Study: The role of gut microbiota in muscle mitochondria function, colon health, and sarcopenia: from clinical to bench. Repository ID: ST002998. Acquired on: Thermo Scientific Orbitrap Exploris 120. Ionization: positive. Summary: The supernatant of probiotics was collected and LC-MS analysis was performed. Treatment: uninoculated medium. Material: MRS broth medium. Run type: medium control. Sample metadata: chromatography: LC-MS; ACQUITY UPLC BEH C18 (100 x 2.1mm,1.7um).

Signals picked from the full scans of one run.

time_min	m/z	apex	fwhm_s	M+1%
0.46	959.2	6.3e7	3	35
0.46	1002.7	5.8e7	3	77
0.46	641.4	5.1e7	3	32
0.46	663.4	3.9e7	2	27
0.46	663.9	3.4e7	2	-
0.46	641.9	3.3e7	3	-
0.46	967.7	2.4e7	3	41
0.46	674.5	2.3e7	3	34
0.46	944.7	2.3e7	3	-
0.46	945.7	2.2e7	3	34
0.46	967.2	2.0e7	3	91
0.46	923.6	2.0e7	3	45
0.46	945.1	1.9e7	3	90
0.46	674.8	1.9e7	5	-
0.46	966.7	1.8e7	3	-
0.46	989.7	1.7e7	3	56
0.46	675.1	1.7e7	5	-
0.46	958.2	1.5e7	3	-
0.46	989.2	1.5e7	3	93
0.46	923.1	1.5e7	3	-
0.46	980.2	1.4e7	3	-
0.46	988.7	1.4e7	3	-
0.46	660.1	1.2e7	3	-
0.46	979.7	1.2e7	3	-
0.46	953.7	1.1e7	4	41
0.46	932.1	1.1e7	3	-
0.46	954.2	1.0e7	4	-
0.46	659.8	1.0e7	4	-
0.46	812.2	9.6e6	5	-
0.46	909.6	9.1e6	5	56
0.47	1025.2	5.1e7	3	34
0.47	1024.7	4.6e7	3	73
0.47	1046.7	4.2e7	3	60
0.47	1047.2	3.6e7	4	38
0.47	689.1	3.2e7	3	27
0.47	689.5	3.2e7	3	-
0.47	689.8	2.1e7	3	-
0.47	685.5	2.0e7	3	-
0.47	1011.7	1.6e7	3	41
0.47	1011.2	1.3e7	4	97
0.47	1033.2	1.2e7	9	81
0.47	1010.7	1.1e7	4	-
0.47	707.5	1.1e7	3	-
0.47	975.7	1.1e7	3	57
0.47	680.5	9.7e6	3	-
0.47	1024.2	9.5e6	3	-
0.47	703.5	9.2e6	3	-
0.47	1023.7	9.2e6	3	-
0.47	1032.7	8.6e6	9	-
0.48	718.5	6.1e7	3	34
0.48	718.8	6.0e7	3	16
0.48	704.2	5.1e7	3	15
0.48	703.8	4.8e7	3	37
0.48	719.2	4.2e7	3	-
0.48	704.5	3.6e7	4	-
0.48	709.8	1.9e7	4	-
0.48	695.1	1.6e7	3	53
0.48	723.8	1.6e7	4	-
0.48	709.2	1.4e7	4	-
0.48	709.5	1.3e7	4	62
0.48	718.2	1.3e7	3	-
0.48	695.5	1.3e7	3	67
0.48	694.8	1.2e7	3	-
0.48	1033.7	1.2e7	6	51
0.48	747.5	1.0e7	7	-
0.48	717.8	9.5e6	5	-
0.48	708.0	9.1e6	3	-
0.48	797.9	8.5e6	5	-
0.49	733.5	5.6e7	5	20
0.49	733.2	5.5e7	5	36
0.49	748.2	4.4e7	5	21
0.49	733.8	4.1e7	5	-
0.49	748.5	3.0e7	5	-
0.49	1069.2	2.4e7	4	33
0.49	1068.7	2.2e7	5	77
0.49	724.2	1.6e7	4	57
0.49	1091.2	1.5e7	5	31
0.49	724.8	1.5e7	4	-
0.49	724.5	1.4e7	5	-
0.49	732.8	1.3e7	4	-
0.49	710.2	1.2e7	4	-
0.49	738.8	1.1e7	5	63
0.49	821.3	1.0e7	7	65
0.49	732.5	9.6e6	5	-
0.51	123.1	7.0e7	3	-
0.51	195.1	4.3e7	3	-
0.51	747.8	4.0e7	5	40
0.51	763.2	2.5e7	6	-
0.51	1090.8	1.3e7	8	71
0.51	780.5	1.2e7	8	-
0.51	807.2	1.1e7	11	-
0.51	836.6	9.4e6	12	-
0.51	851.3	8.7e6	9	-
0.52	821.6	1.2e7	11	29
0.52	821.9	1.1e7	9	-
0.52	151.1	9.6e6	3	-
0.52	1113.3	8.8e6	9	40
0.53	239.1	7.6e7	3	12
0.53	806.9	1.4e7	10	-
0.53	256.2	1.1e7	3	-
0.53	628.4	1.1e7	5	-
0.54	762.9	3.4e7	5	21
0.54	762.5	3.2e7	5	46
0.54	650.4	2.5e7	5	33
0.54	421.3	1.7e7	9	-
0.54	836.3	1.3e7	9	-
0.54	753.5	9.9e6	6	57
0.54	850.9	9.7e6	9	-
0.55	126.1	7.8e7	3	6
0.55	672.4	4.9e7	5	31
0.55	673.0	3.7e7	5	15
0.55	777.5	2.9e7	5	14
0.55	777.2	2.7e7	5	39
0.55	777.9	2.3e7	5	-
0.55	149.1	2.0e7	3	-
0.55	792.2	1.9e7	5	-
0.55	650.9	1.9e7	5	16
0.55	791.9	1.5e7	6	46
0.55	81.0	1.2e7	3	-
0.55	753.8	1.1e7	6	22
0.55	835.9	9.9e6	8	-
0.55	850.6	9.3e6	7	46
0.55	305.2	8.9e6	3	-
0.55	754.2	8.8e6	6	-
0.56	300.2	6.0e7	3	13
0.56	283.2	5.0e7	3	15
0.56	792.5	1.5e7	8	-
0.58	694.5	7.7e7	5	34
0.58	695.0	5.4e7	5	17
0.58	372.3	8.6e6	4	-
0.59	716.5	1.4e8	4	36
0.59	717.0	1.0e8	4	17
0.59	344.2	9.6e7	3	14
0.59	428.2	2.4e7	4	20
0.59	327.2	2.0e7	3	-
0.59	715.5	1.3e7	4	-
0.59	681.5	1.1e7	5	41
0.59	716.0	1.0e7	5	-
0.59	680.4	9.7e6	4	-
0.60	738.5	1.5e8	4	40
0.60	739.0	1.3e8	4	18
0.60	388.3	9.9e7	3	17
0.60	703.5	1.5e7	4	-
0.60	726.0	1.2e7	4	-
0.60	702.5	1.1e7	5	-
0.60	704.0	1.1e7	4	-
0.60	738.0	9.4e6	3	-
0.60	703.0	8.7e6	4	-
0.62	725.5	1.6e7	5	37
0.62	724.5	1.4e7	5	-
0.63	760.5	1.8e8	4	42
0.63	761.0	1.5e8	4	19
0.63	432.3	1.2e8	3	24
0.63	472.3	5.4e7	5	22
0.63	760.0	1.5e7	4	-
0.63	725.0	1.2e7	4	-
0.63	437.2	9.6e6	3	-
0.63	711.5	8.8e6	4	-
0.64	783.0	1.6e8	5	22
0.64	516.3	1.2e8	4	26
0.64	747.5	2.1e7	4	-
0.64	781.5	2.1e7	3	-
0.64	746.5	1.9e7	4	-
0.64	759.5	1.6e7	5	-
0.64	782.0	1.5e7	5	-
0.64	747.0	1.4e7	4	-
0.64	298.1	1.1e7	3	-
0.64	733.5	9.7e6	4	-
0.64	88.1	8.8e6	3	-
0.64	86.9	8.7e6	5	-
0.65	782.5	2.1e8	5	39
0.65	769.5	2.7e7	5	33
0.65	803.5	2.2e7	4	-
0.65	770.0	1.8e7	4	-
0.65	769.0	1.4e7	5	-
0.66	804.5	2.2e8	5	44
0.66	476.3	1.9e8	3	22
0.66	560.3	1.9e8	5	27
0.66	805.0	1.8e8	5	20
0.66	791.5	2.6e7	5	-
0.66	768.5	1.9e7	6	-
0.66	792.0	1.9e7	5	16
0.66	791.0	1.6e7	6	-
0.66	755.5	1.2e7	6	37
0.66	481.3	1.1e7	4	-
0.66	89.4	1.0e7	4	-
0.67	826.5	1.8e8	6	51
0.67	827.0	1.7e8	6	22
0.67	790.5	2.3e7	5	-
0.68	825.5	1.6e7	7	-
0.69	520.3	1.8e8	5	25
0.69	571.7	1.6e7	5	20
0.69	813.0	1.3e7	4	-
0.69	525.3	1.2e7	5	-
0.70	604.4	2.8e8	5	31
0.70	848.6	1.7e8	7	43
0.70	849.1	1.4e8	7	22
0.70	813.5	2.2e7	7	36
0.70	586.7	2.2e7	8	-
0.70	835.5	2.0e7	9	-
0.70	812.5	1.8e7	7	-
0.70	847.5	1.8e7	5	-
0.70	814.0	1.6e7	7	-
0.70	572.0	1.4e7	5	-
0.72	564.4	2.7e8	5	27
0.72	870.6	1.3e8	10	54
0.72	586.4	2.1e7	9	-
0.72	569.3	1.5e7	5	-
0.72	587.1	1.3e7	7	-
0.72	592.4	8.9e6	4	29
0.73	648.4	2.9e8	5	32
0.73	74.1	1.8e8	3	-
0.73	836.0	1.3e7	11	11
0.73	72.0	1.2e7	5	-
0.73	704.4	1.1e7	3	31
0.74	813.0	1.5e7	5	-
0.74	170.1	1.4e7	7	-
0.74	613.3	1.0e7	6	-
0.75	610.4	1.6e7	7	-
0.76	164.1	8.9e6	5	-
0.78	608.4	2.5e8	7	29
0.78	601.1	3.8e7	13	20
0.78	601.4	2.9e7	13	-
0.78	601.7	2.0e7	11	-
0.78	76.9	1.4e7	5	-
0.78	355.2	1.0e7	5	-
0.79	692.4	3.3e8	5	32
0.79	892.6	1.3e8	9	50
0.79	871.1	1.3e8	11	23
0.79	893.1	1.1e8	10	25
0.79	857.6	2.0e7	10	31
0.79	654.4	1.7e7	7	-
0.79	184.1	1.7e7	5	19
0.79	834.5	1.7e7	11	-
0.79	879.6	1.6e7	7	-
0.79	856.6	1.5e7	10	-
0.79	835.0	1.5e7	10	-
0.79	858.1	1.4e7	10	-
0.79	878.6	1.4e7	7	-
0.79	857.1	1.3e7	7	-
0.79	891.6	1.2e7	9	-
0.79	869.6	1.2e7	9	-
0.79	870.1	1.1e7	4	-
0.79	892.1	1.1e7	5	-
0.79	879.1	1.0e7	12	-
0.79	880.1	1.0e7	11	-
0.79	720.4	9.6e6	3	35
0.81	199.1	4.3e7	6	13
0.83	652.4	2.0e8	7	35
0.83	914.6	7.4e7	11	58
0.83	72.5	9.2e6	7	-
0.84	736.4	2.0e8	7	40
0.84	915.1	7.5e7	12	22
0.84	377.2	6.7e7	8	12
0.84	937.1	3.4e7	23	27
0.84	377.7	2.7e7	8	-
0.84	616.4	2.3e7	14	-
0.84	368.7	2.0e7	8	-
0.84	901.6	1.0e7	13	32
0.84	81.8	9.1e6	7	-
0.87	357.7	1.0e7	7	-
0.88	357.2	3.1e7	8	-
0.88	348.7	1.4e7	7	-
0.89	696.4	1.2e8	8	33
0.89	390.7	2.5e7	7	-
0.89	167.1	2.5e7	5	11
0.90	780.5	9.3e7	9	43
0.90	399.7	6.3e7	8	-
0.90	615.7	4.1e7	15	21
0.90	630.7	3.8e7	11	-
0.90	616.1	3.5e7	14	-
0.90	631.1	2.4e7	10	-
0.90	276.1	1.2e7	5	18
0.91	399.2	1.8e8	7	10
0.91	630.4	4.5e7	11	-
0.91	195.1	1.7e7	5	-
0.91	212.1	1.6e7	5	-
0.91	391.2	1.0e7	5	-
0.93	245.1	1.2e8	5	10
0.93	936.6	3.3e7	22	62
0.93	181.1	2.8e7	5	-
0.93	645.8	2.0e7	25	-
0.95	740.5	5.5e7	7	36
0.95	185.1	2.1e7	5	11
0.96	421.3	1.8e8	9	12
0.96	379.2	8.8e7	7	11
0.96	421.8	7.6e7	9	5
0.96	824.5	4.7e7	9	42
0.96	645.4	3.7e7	24	11
0.96	379.7	3.4e7	7	-
0.96	370.7	2.0e7	7	11
0.96	412.7	1.4e7	10	-
0.96	631.4	1.1e7	15	-
0.96	784.5	1.1e7	7	-
0.96	646.1	1.0e7	27	-
0.97	235.1	2.7e8	2	-
0.97	170.1	1.2e7	4	-
1.00	111.0	3.1e8	3	6
1.00	83.0	7.4e7	3	4
1.00	476.3	3.5e7	3	-
1.00	476.8	1.9e7	3	-
1.00	498.3	1.8e7	3	-
1.00	456.3	1.1e7	3	-
1.00	175.1	1.1e7	2	-
1.00	498.8	9.5e6	3	-
1.00	531.3	9.0e6	2	-
1.01	235.1	1.0e9	3	12
1.04	251.1	6.7e7	7	14
1.05	235.1	9.1e8	3	14
1.07	784.5	2.1e7	8	45
1.07	285.1	1.6e7	6	16
1.08	401.3	7.3e7	11	12
1.08	401.8	2.8e7	11	-
1.09	443.3	1.5e8	9	13
1.09	443.8	6.7e7	9	7
1.11	659.8	3.2e7	18	29
1.11	660.1	3.1e7	19	11
1.11	660.4	2.1e7	18	-
1.12	645.1	3.5e7	25	-
1.12	868.5	2.6e7	9	43
1.12	959.1	2.3e7	25	25
1.12	958.6	2.2e7	24	61
1.13	828.5	1.0e7	13	-
1.15	212.1	1.4e7	5	11
1.16	423.3	6.7e7	11	10
1.16	423.8	2.7e7	11	-
1.19	465.3	1.1e8	12	14
1.19	215.1	1.6e7	6	8
1.19	912.5	1.3e7	12	43
1.20	465.8	5.2e7	12	-
1.20	245.1	2.3e7	6	11
1.23	445.3	3.3e7	10	13
1.23	736.4	9.9e6	12	-
1.24	237.1	2.8e7	6	11
1.24	445.8	1.4e7	10	8
1.27	165.1	1.1e7	6	11
1.28	487.3	6.0e7	13	15
1.28	136.1	5.8e7	6	6
1.28	487.8	2.6e7	13	-
1.32	199.1	9.2e6	5	-
1.36	104.1	1.4e7	4	-
1.37	219.1	1.0e7	5	8
1.40	114.1	2.4e8	3	-
1.42	268.1	4.2e8	3	-
1.42	137.0	3.9e7	7	5
1.44	114.1	3.6e8	4	4
1.44	227.1	3.7e7	6	9
1.45	467.3	1.6e7	14	-
1.48	509.3	4.5e7	10	18
1.48	509.8	2.3e7	10	-
1.48	404.1	1.4e7	5	19
1.49	268.1	1.0e9	6	10
1.49	981.1	1.7e7	10	24
1.49	980.6	1.4e7	10	63
1.49	1003.2	9.3e6	28	-
1.52	489.3	1.8e7	9	-
1.52	185.1	9.2e6	4	-
1.56	531.3	4.8e7	10	16
1.56	674.4	3.5e7	11	30
1.56	674.8	3.5e7	11	12
1.56	279.2	3.1e7	5	16
1.56	531.8	2.5e7	10	-
1.56	443.3	2.5e7	10	13
1.56	675.1	2.1e7	11	-
1.56	443.8	1.1e7	9	8
1.56	489.8	9.9e6	9	-
1.59	1002.6	1.2e7	21	54
1.59	1003.2	1.1e7	5	18
1.59	229.1	9.9e6	5	-
1.63	689.5	2.8e7	15	13
1.63	689.1	2.6e7	16	34
1.63	689.8	1.8e7	15	-
1.63	511.3	9.9e6	11	19
1.64	465.3	1.6e7	15	18
1.64	553.8	1.2e7	12	-
1.66	553.3	2.1e7	12	21
1.66	344.3	8.9e6	9	19
1.69	235.1	2.0e8	3	11
1.70	703.8	2.2e7	19	-
1.72	166.1	1.1e7	5	6
1.73	704.1	2.2e7	19	-
1.73	704.5	1.7e7	17	-
1.74	575.3	1.5e7	8	19
1.75	718.5	2.3e7	13	34
1.75	718.8	2.2e7	16	13
1.75	719.1	1.5e7	16	6
1.76	102.1	1.1e7	30	7
1.77	265.2	4.5e7	4	16
1.79	245.2	8.6e7	9	13
1.80	261.1	4.0e7	5	10
1.80	733.5	1.5e7	15	13
1.80	733.8	1.0e7	15	9
1.80	283.1	1.0e7	5	11
1.81	733.1	1.5e7	13	32
1.84	301.1	1.9e7	5	16
1.84	195.1	1.5e7	3	11
1.84	112.1	1.3e7	4	-
1.84	290.1	1.1e7	7	12
1.84	748.2	1.1e7	15	-
1.86	115.1	5.6e7	5	5
